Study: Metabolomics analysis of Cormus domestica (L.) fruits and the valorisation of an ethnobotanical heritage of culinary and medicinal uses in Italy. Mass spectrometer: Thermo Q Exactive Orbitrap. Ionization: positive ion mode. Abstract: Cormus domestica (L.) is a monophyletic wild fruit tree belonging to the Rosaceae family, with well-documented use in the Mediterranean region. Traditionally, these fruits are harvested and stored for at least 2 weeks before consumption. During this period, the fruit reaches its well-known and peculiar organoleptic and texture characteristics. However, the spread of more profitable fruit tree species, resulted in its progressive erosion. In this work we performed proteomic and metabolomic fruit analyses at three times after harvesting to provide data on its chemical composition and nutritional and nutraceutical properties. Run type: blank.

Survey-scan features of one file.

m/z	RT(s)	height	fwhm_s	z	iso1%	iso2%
90.9865	794	4.1e5	3	-	-	-
198.9715	794	3.3e5	3	-	-	-
362.9290	794	3.0e5	3	-	-	-
284.8757	795	3.3e5	3	-	-	-
130.9235	795	1.8e6	4	-	-	-
132.9204	795	1.7e6	4	-	-	-
141.9208	795	5.4e5	4	-	-	-
247.0161	795	5.1e5	3	-	-	-
310.8766	795	4.5e5	4	-	-	-
202.9836	795	4.4e5	3	-	-	-
182.9631	795	3.1e5	3	-	-	-
233.0000	795	2.7e5	2	-	-	-
214.9893	795	2.0e6	3	-	-	-
166.0021	795	1.5e6	4	-	-	-
138.9832	795	9.1e5	5	-	-	-
194.9755	795	8.9e5	8	-	-	-
238.9559	795	8.1e5	3	-	-	-
240.9528	795	6.2e5	3	-	-	-
317.8716	795	5.3e5	3	-	-	-
315.8747	795	5.1e5	3	-	-	-
133.9759	795	4.6e5	4	-	-	-
319.8697	795	4.2e5	3	-	-	-
165.9563	795	4.1e5	2	-	-	-
175.9457	795	3.5e5	3	-	-	-
242.9518	795	3.4e5	2	-	-	-
308.8423	795	3.1e5	2	-	-	-
125.9801	795	3.0e5	6	-	-	-
386.8580	795	2.6e5	2	-	-	-
156.9541	796	1.2e6	3	-	-	-
163.9557	796	1.0e6	2	-	-	-
233.1469	796	9.4e5	3	-	-	-
161.9502	796	9.1e5	2	-	-	-
122.9292	796	5.5e5	3	-	-	-
163.9479	796	5.4e5	2	-	-	-
230.9617	796	4.7e5	2	-	-	-
239.9620	796	3.9e5	1	-	-	-
171.0094	796	3.8e5	3	-	-	-
181.9750	796	3.4e5	2	-	-	-
80.9477	796	3.4e5	1	-	-	-
247.1624	796	3.3e5	2	-	-	-
165.9529	796	3.3e5	2	-	-	-
188.9690	796	2.8e5	1	-	-	-
314.8747	796	2.6e5	3	-	-	-
176.0247	796	9.3e5	9	-	-	-
369.9241	796	7.0e5	3	-	-	-
156.9744	796	6.0e5	6	-	-	-
393.8907	796	3.0e5	2	-	-	-
154.9762	797	1.2e6	6	-	-	-
122.9612	797	7.2e5	7	-	-	-
124.9595	797	3.4e5	6	-	-	-
395.8878	797	3.3e5	2	-	-	-
231.0473	797	3.2e5	10	-	-	-
167.9478	797	2.7e5	6	-	-	-
160.1806	797	4.7e5	3	-	-	-
244.8784	797	1.2e6	6	-	-	-
242.8803	797	1.0e6	6	-	-	-
163.9119	797	4.1e5	9	-	-	-
271.9088	798	1.8e6	6	-	-	-
157.9777	798	1.8e6	18	-	-	-
293.8772	798	1.5e6	5	-	-	-
325.9034	798	1.4e6	5	-	-	-
312.9227	798	1.3e6	4	-	-	-
297.8726	798	9.4e5	6	-	-	-
133.9586	798	8.2e5	25	-	-	-
161.9140	798	7.3e5	11	-	-	-
249.8782	798	7.1e5	4	-	-	-
111.9817	798	4.6e5	10	-	-	-
116.9903	798	4.1e5	6	-	-	-
143.9986	798	2.3e6	10	-	-	-
310.9245	798	1.5e6	4	-	-	-
165.9847	798	1.4e6	13	-	-	-
105.9536	798	1.4e6	10	-	-	-
295.8747	798	1.4e6	6	-	-	-
327.9006	798	1.2e6	6	-	-	-
197.0104	798	8.8e5	18	-	-	-
100.9318	798	8.2e5	25	-	-	-
278.8984	798	6.9e5	4	-	-	-
190.0038	798	6.8e5	10	-	-	-
296.9092	798	6.7e5	5	-	-	-
199.9738	798	6.2e5	6	-	-	-
298.9072	798	6.1e5	5	-	-	-
301.9369	798	5.4e5	7	-	-	-
268.9230	798	4.8e5	4	-	-	-
142.9589	798	4.5e5	27	-	-	-
322.9046	798	4.2e5	4	-	-	-
239.8824	798	3.8e5	7	-	-	-
255.8949	798	3.5e5	9	-	-	-
324.9039	798	3.3e5	5	-	-	-
201.9721	798	3.2e5	5	-	-	-
162.0091	798	3.2e5	11	-	-	-
299.8710	798	3.0e5	3	-	-	-
314.9207	798	2.9e5	4	-	-	-
157.9634	798	2.1e6	24	-	-	-
130.9628	798	2.0e6	25	-	-	-
182.9776	798	1.8e6	9	-	-	-
266.9248	798	1.1e6	4	-	-	-
237.8843	798	8.4e5	6	-	-	-
247.8799	798	8.2e5	4	-	-	-
146.9739	798	7.9e5	29	-	-	-
280.8967	798	5.5e5	4	-	-	-
